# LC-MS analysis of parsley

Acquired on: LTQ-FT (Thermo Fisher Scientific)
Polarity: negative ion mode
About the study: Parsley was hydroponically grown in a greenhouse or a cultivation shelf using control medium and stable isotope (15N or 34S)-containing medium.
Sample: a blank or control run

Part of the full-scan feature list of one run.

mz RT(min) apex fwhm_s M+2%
922.3314 72.73 2.2e3 15 -
467.2317 72.73 1.2e3 21 -
404.2554 72.77 1.2e3 21 -
709.2308 72.81 1.5e3 15 -
251.2443 72.85 1.8e3 15 -
394.8080 72.89 2.0e3 26 -
453.2708 72.89 1.8e3 63 -
251.0158 72.99 1.7e3 32 -
251.0620 73.06 2.4e3 32 -
251.0831 73.06 2.1e3 29 -
251.0866 73.06 1.7e3 24 -
503.1167 73.10 2.1e3 20 -
251.0512 73.10 2.0e3 20 -
368.4883 73.18 2.6e3 41 -
503.1283 73.18 1.9e3 32 -
263.2118 73.30 2.3e3 11 -
933.3655 73.30 1.8e3 16 -
251.2453 73.34 1.1e3 16 -
391.2879 73.38 1.8e3 9 -
520.0909 73.49 1.4e3 55 -
1381.8557 73.53 2.4e3 18 -
422.2657 73.53 1.2e3 111 -
530.9664 73.53 9.9e2 42 -
522.1017 73.57 1.1e3 37 -
404.2551 73.66 1.1e3 50 -
518.0870 73.66 1.0e3 28 -
389.2726 73.71 2.1e3 219 -
373.2414 73.75 1.2e3 31 -
544.9655 73.75 7.7e2 21 -
391.2884 73.79 2.3e3 58 -
521.2217 73.79 8.2e2 26 -
391.2335 73.79 8.1e2 45 -
357.2464 73.84 1.3e3 36 -
1381.8030 73.88 2.0e3 67 -
502.4861 73.88 1.4e3 10 -
921.2207 73.88 1.3e3 100 -
375.2570 73.88 7.7e2 32 -
325.1398 73.92 1.1e3 26 -
448.5409 73.92 9.6e2 50 -
425.1813 73.92 8.8e2 23 -
368.4841 73.92 8.1e2 21 -
353.2151 73.96 1.1e3 72 -
504.1088 73.96 8.6e2 18 -
219.8455 73.96 7.6e2 27 -
424.9865 73.96 7.3e2 13 -
491.1321 74.01 1.2e3 11 -
345.4663 74.01 9.7e2 37 -
339.2358 74.01 9.0e2 29 -
436.2451 74.01 7.9e2 11 -
345.2278 74.01 7.4e2 47 -
357.2464 74.05 1.3e3 38 -
743.4758 74.10 1.0e3 35 -
411.2333 74.10 9.9e2 43 -
794.4751 74.10 7.8e2 19 -
789.6193 74.14 1.9e3 83 -
518.0916 74.14 1.7e3 38 -
552.7249 74.14 1.0e3 16 -
394.8173 74.14 9.7e2 37 -
502.4937 74.19 1.4e3 45 -
957.1319 74.19 1.0e3 24 -
303.2170 74.19 7.8e2 32 -
789.6417 74.23 1.7e3 24 -
417.2312 74.23 1.6e3 62 -
787.4469 74.23 1.6e3 38 -
620.1799 74.23 1.3e3 48 -
491.1329 74.23 1.3e3 27 -
368.5063 74.23 1.0e3 27 -
506.1059 74.23 9.1e2 72 -
590.9712 74.23 9.0e2 35 -
551.1447 74.28 1.1e3 27 -
127.3310 74.28 7.2e2 21 -
323.1497 74.32 1.2e3 19 -
280.9827 74.32 8.7e2 78 -
450.2260 74.32 7.3e2 38 -
389.2360 74.37 1.5e3 61 -
345.4759 74.37 9.9e2 40 -
325.1530 74.37 8.5e2 24 -
694.9553 74.37 8.2e2 65 -
552.7610 74.41 1.6e3 41 -
553.1404 74.41 8.3e2 24 -
568.0873 74.46 8.9e2 19 -
554.1341 74.46 8.9e2 41 -
536.0985 74.50 1.3e3 73 -
345.4651 74.50 1.1e3 68 -
404.2555 74.50 9.7e2 25 -
429.2434 74.50 8.4e2 35 -
219.8449 74.50 7.5e2 97 -
375.2569 74.55 1.0e3 143 -
425.1889 74.55 8.1e2 36 -
438.2526 74.60 8.6e2 75 -
491.1328 74.64 9.5e2 16 -
469.3649 74.69 1.0e3 22 -
368.5022 74.69 8.2e2 65 -
309.1704 74.69 7.4e2 22 -
614.1343 74.73 2.5e3 27 -
690.9004 74.73 2.4e3 11 -
552.7217 74.73 1.9e3 25 -
303.2172 74.73 8.8e2 49 -
345.4574 74.73 8.7e2 25 -
963.5442 74.73 8.5e2 27 -
502.4775 74.73 8.4e2 16 -
519.9660 74.73 7.4e2 22 -
394.8016 74.73 7.2e2 25 -
448.5414 74.78 1.0e3 126 -
518.0914 74.82 1.7e3 19 -
408.2863 74.82 7.4e2 78 -
502.4920 74.87 1.3e3 33 -
394.8198 74.87 9.6e2 41 -
375.2933 74.87 9.4e2 99 -
449.2210 74.87 8.6e2 57 -
425.2126 74.87 8.4e2 30 -
560.1693 74.87 8.4e2 129 -
551.1447 74.87 8.3e2 35 -
263.2132 74.87 8.2e2 63 -
368.4933 74.91 1.3e3 25 -
325.1427 74.91 9.9e2 103 -
524.1167 74.91 7.3e2 36 -
389.2362 74.96 1.8e3 110 -
564.2813 74.96 8.3e2 79 -
394.8143 74.96 7.8e2 25 -
553.1416 74.96 7.7e2 60 -
552.7511 75.00 1.9e3 41 -
357.2464 75.00 1.8e3 90 -
520.1041 75.00 1.1e3 38 -
407.2650 75.00 8.7e2 52 -
325.1489 75.00 8.4e2 30 -
417.2317 75.05 1.4e3 22 -
502.5033 75.05 1.3e3 38 -
743.4775 75.05 7.5e2 24 -
1105.4670 75.10 1.8e3 38 -
491.1333 75.10 1.5e3 44 -
359.2620 75.10 1.2e3 117 -
522.1192 75.10 7.4e2 133 -
520.9700 75.14 8.8e2 91 -
614.1437 75.18 1.6e3 33 -
467.2317 75.18 1.2e3 115 -
544.9662 75.18 7.2e2 104 -
690.9288 75.28 2.5e3 30 -
1107.5541 75.28 1.0e3 38 -
521.2205 75.28 8.3e2 33 -
373.2414 75.28 8.2e2 74 -
425.1895 75.28 7.4e2 30 -
552.7245 75.32 2.4e3 8 -
1105.4312 75.32 1.7e3 22 -
957.1359 75.32 9.5e2 77 -
339.2356 75.32 8.1e2 63 -
789.6293 75.37 1.8e3 38 -
572.9608 75.37 1.4e3 38 -
219.8454 75.37 9.4e2 55 -
844.4603 75.37 8.4e2 33 -
408.2865 75.37 7.6e2 41 -
290.9198 75.37 7.5e2 25 -
325.1504 75.41 1.0e3 22 -
394.8248 75.41 7.7e2 17 -
1381.8197 75.46 2.0e3 38 -
453.2522 75.46 1.6e3 47 -
590.9712 75.46 1.3e3 27 -
368.4966 75.46 1.2e3 30 -
421.2264 75.51 7.5e2 47 -
537.5768 75.55 7.6e2 36 -
552.7183 75.60 2.4e3 33 -
502.4755 75.60 1.4e3 16 -
517.5959 75.60 8.3e2 99 -
1381.7328 75.64 1.8e3 22 -
368.4802 75.64 1.3e3 16 -
482.4273 75.69 1.3e3 82 -
325.1342 75.69 9.7e2 28 -
221.8424 75.69 8.8e2 52 -
518.0920 75.73 1.5e3 60 -
309.1705 75.78 1.7e3 28 -
1107.5830 75.78 1.0e3 19 -
527.0762 75.78 8.8e2 113 -
530.9668 75.78 8.3e2 30 -
551.1452 75.83 1.2e3 39 -
411.2336 75.83 1.0e3 110 -
219.8452 75.83 8.2e2 72 -
391.2336 75.83 7.2e2 85 -
1105.4489 75.87 1.9e3 72 -
707.4645 75.87 1.4e3 110 -
921.2228 75.87 1.3e3 30 -
393.2230 75.87 9.0e2 25 -
552.7523 75.87 8.9e2 19 -
397.2543 75.92 8.3e2 58 -
263.2043 75.92 7.4e2 22 -
1381.8045 75.97 1.9e3 30 -
408.2865 75.97 8.2e2 85 -
518.0903 76.01 1.5e3 69 -
345.4639 76.01 1.3e3 30 -
368.4965 76.01 1.1e3 36 -
614.1692 76.01 9.3e2 30 -
368.4878 76.06 1.0e3 99 -
812.4062 76.06 9.1e2 17 -
359.2621 76.10 1.2e3 52 -
325.1397 76.10 1.1e3 41 -
436.2451 76.10 7.8e2 102 -
564.2797 76.15 9.3e2 107 -
552.7416 76.19 2.6e3 121 -
502.4925 76.19 1.5e3 80 -
425.1889 76.24 1.0e3 19 -
394.8186 76.24 9.2e2 39 -
325.1467 76.24 8.8e2 16 -
345.4553 76.29 7.6e2 11 -
528.9714 76.29 7.2e2 41 -
502.4828 76.33 1.4e3 47 -
460.6119 76.33 8.8e2 47 -
522.1008 76.33 8.7e2 41 -
554.1349 76.33 8.3e2 88 -
263.2085 76.33 7.7e2 19 -
690.8782 76.38 2.1e3 17 -
518.0930 76.38 1.5e3 96 -
450.2257 76.38 8.3e2 107 -
361.2775 76.38 8.0e2 11 -
280.9828 76.38 7.4e2 74 -
343.2122 76.38 7.4e2 11 -
590.9715 76.42 1.9e3 36 -
325.1841 76.42 1.8e3 197 -
921.2082 76.42 1.3e3 47 -
429.2440 76.47 8.9e2 72 -
502.4692 76.52 1.3e3 44 -
1381.7848 76.56 1.9e3 19 -
493.1300 76.56 1.3e3 74 -
494.1235 76.61 2.3e3 168 -
552.7232 76.61 2.0e3 25 -
1107.6224 76.61 1.1e3 39 -
921.1908 76.61 1.0e3 22 -
460.6023 76.61 8.5e2 50 -
422.2656 76.65 1.4e3 47 -
502.4761 76.65 9.3e2 36 -
449.3821 76.65 8.9e2 74 -
425.2125 76.65 7.5e2 72 -
614.1292 76.70 2.5e3 25 -
357.2465 76.70 2.4e3 77 -
690.8945 76.70 2.3e3 28 -
552.7151 76.70 2.0e3 39 -
789.5871 76.70 1.6e3 16 -
690.8791 76.70 1.4e3 16 -
484.1270 76.70 1.1e3 63 -
640.9682 76.75 2.4e3 30 -
520.0895 76.75 1.3e3 126 -
789.6097 76.79 2.2e3 69 -
785.4507 76.79 2.2e3 386 -
342.9794 76.79 1.5e3 33 -
1107.6428 76.79 1.1e3 50 -
219.8450 76.79 8.4e2 77 -
687.5772 76.84 8.9e2 22 -
552.7328 76.88 2.4e3 16 -
492.3539 76.88 1.1e3 14 -
407.2653 76.88 9.4e2 27 -
805.5085 76.88 8.5e2 107 -
426.9817 76.93 2.4e3 27 -
450.2251 76.93 1.1e3 16 -
520.1034 76.93 9.8e2 41 -
368.4912 76.93 9.4e2 16 -
516.7296 76.93 9.1e2 116 -
394.8102 76.93 8.2e2 33 -
544.9660 76.93 7.8e2 83 -
552.7457 76.98 2.6e3 19 -
345.2278 76.98 7.5e2 30 -
552.7374 77.02 2.3e3 50 -
453.2523 77.02 1.9e3 254 -
375.2933 77.02 1.2e3 149 -
502.4950 77.02 1.1e3 11 -
353.2151 77.02 1.1e3 88 -
794.4764 77.02 9.6e2 39 -
552.7575 77.07 1.9e3 14 -
502.5069 77.07 9.3e2 16 -
409.2442 77.07 8.7e2 80 -
963.5452 77.07 8.2e2 22 -
690.9429 77.11 2.5e3 14 -
614.1735 77.11 2.4e3 11 -
1105.4927 77.11 1.6e3 19 -
331.2486 77.11 7.2e2 61 -
221.8423 77.16 7.2e2 36 -
614.1839 77.20 2.4e3 19 -
789.6627 77.20 1.7e3 14 -
960.9720 77.20 1.2e3 293 -
411.2335 77.20 1.1e3 102 -
408.2864 77.20 8.7e2 30 -
252.0748 77.25 1.7e3 72 -
521.2193 77.25 9.9e2 39 -
425.1871 77.25 8.1e2 47 -
1105.4574 77.30 2.0e3 52 -
921.2154 77.30 1.2e3 50 -
460.6279 77.30 8.3e2 36 -
517.4726 77.30 7.8e2 36 -
456.2629 77.30 7.5e2 55 -
502.5008 77.34 1.4e3 14 -
368.5023 77.34 1.1e3 14 -
493.1301 77.39 1.2e3 58 -
506.1057 77.39 8.3e2 85 -
522.1192 77.39 8.0e2 14 -
509.9836 77.43 1.2e3 19 -
957.1400 77.43 8.6e2 47 -
467.2314 77.48 1.2e3 44 -
492.9936 77.48 1.2e3 22 -
446.9878 77.48 1.1e3 25 -
339.2358 77.48 9.9e2 88 -
517.5962 77.48 8.4e2 33 -
389.2363 77.53 1.7e3 85 -
395.2386 77.53 1.6e3 66 -
345.4619 77.53 1.0e3 39 -
789.6207 77.57 1.9e3 39 -
439.2729 77.57 1.2e3 44 -
397.2544 77.57 1.0e3 36 -
394.8143 77.57 9.4e2 55 -
552.7600 77.62 2.5e3 30 -
789.6491 77.62 2.1e3 17 -
368.5095 77.62 1.4e3 41 -
393.2231 77.62 9.3e2 66 -
552.7415 77.66 2.5e3 19 -
371.2256 77.66 1.4e3 44 -
325.1432 77.66 1.3e3 61 -
482.4272 77.66 1.1e3 19 -
460.6178 77.66 9.8e2 41 -
690.9400 77.71 2.5e3 19 -
1105.5013 77.71 2.0e3 19 -
518.0917 77.71 1.3e3 36 -
448.5414 77.71 9.1e2 50 -
394.8304 77.71 8.7e2 22 -
493.1295 77.76 9.2e2 25 -
504.1082 77.76 8.0e2 85 -
285.2068 77.80 7.5e2 41 -
794.4753 77.80 7.3e2 55 -
560.1694 77.85 7.8e2 55 -
502.4905 77.89 1.9e3 55 -
345.4641 77.89 1.5e3 28 -
419.2470 77.89 1.3e3 72 -
425.1862 77.89 1.3e3 22 -
368.4935 77.89 1.2e3 39 -
521.2207 77.89 9.3e2 17 -
392.2914 77.89 8.7e2 83 -
788.4399 77.89 8.0e2 25 -
493.1300 77.99 1.1e3 36 -
564.2802 77.99 8.4e2 28 -
842.1183 77.99 8.2e2 25 -
551.1442 77.99 8.0e2 30 -
293.1756 78.03 1.7e3 22 -
502.5128 78.08 1.4e3 14 -
446.9880 78.08 1.3e3 16 -
422.2657 78.08 1.3e3 30 -
215.1653 78.08 8.3e2 33 -
522.1004 78.08 7.8e2 41 -
544.9663 78.08 7.3e2 22 -
357.2466 78.12 2.1e3 63 -
518.0934 78.12 1.9e3 202 -
789.6392 78.12 1.9e3 28 -
325.1487 78.12 1.2e3 25 -
517.5965 78.12 9.3e2 74 -
394.8232 78.12 8.9e2 55 -
460.6269 78.12 7.9e2 41 -
436.2445 78.12 7.5e2 14 -
368.5017 78.17 1.5e3 33 -
345.4697 78.17 1.4e3 44 -
467.2315 78.17 8.6e2 22 -
520.1041 78.17 8.4e2 36 -
957.1379 78.17 8.4e2 36 -
417.2312 78.21 1.3e3 130 -
422.2576 78.21 1.2e3 58 -
325.1517 78.21 8.6e2 28 -
327.2176 78.21 7.6e2 33 -
359.2622 78.26 1.5e3 72 -
325.1554 78.31 9.6e2 47 -
397.2549 78.31 9.4e2 33 -
425.1985 78.31 9.0e2 50 -
375.2932 78.31 8.8e2 14 -
330.9796 78.35 1.7e3 39 -
470.2427 78.35 1.0e3 66 -
789.6281 78.40 1.7e3 25 -
389.2362 78.44 2.2e3 119 -
921.2292 78.44 1.2e3 50 -
502.4909 78.44 9.2e2 17 -
805.5086 78.44 8.2e2 50 -
391.2336 78.44 8.0e2 58 -
429.2448 78.44 7.9e2 25 -
424.2830 78.49 8.5e2 22 -
1381.8297 78.54 2.0e3 39 -
420.2420 78.54 7.7e2 201 -
474.9828 78.54 7.4e2 33 -
481.4578 78.54 7.1e2 28 -
614.1874 78.58 2.5e3 19 -
502.5184 78.58 1.2e3 17 -
614.2015 78.58 9.9e2 19 -
448.5419 78.58 9.4e2 77 -
554.1349 78.58 7.8e2 39 -
551.1426 78.58 7.1e2 14 -
394.9758 78.63 1.1e3 22 -
331.2486 78.63 8.0e2 94 -
855.4906 78.72 8.6e2 66 -
551.1448 78.72 7.8e2 64 -
614.1774 78.77 2.6e3 25 -
502.5072 78.77 1.2e3 36 -
368.5080 78.77 8.9e2 25 -
325.1519 78.77 8.8e2 22 -
251.2555 78.77 8.2e2 19 -
413.2305 78.77 8.0e2 108 -
353.2151 78.81 1.1e3 130 -
451.0720 78.81 9.1e2 39 -
425.2129 78.86 8.4e2 36 -
844.0940 78.86 7.9e2 97 -
744.9522 78.86 7.6e2 58 -
